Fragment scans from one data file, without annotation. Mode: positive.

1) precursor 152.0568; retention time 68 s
# m/z (Th)	Abund
56.966	30
57.034	5
67.055	5
69.034	10
81.034	6
85.029	7
97.029	14
98.976	9
110.035	13
115.024	6
128.046	5
133.035	16
135.030	22
152.057	100

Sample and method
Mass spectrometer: Q Exactive Orbitrap
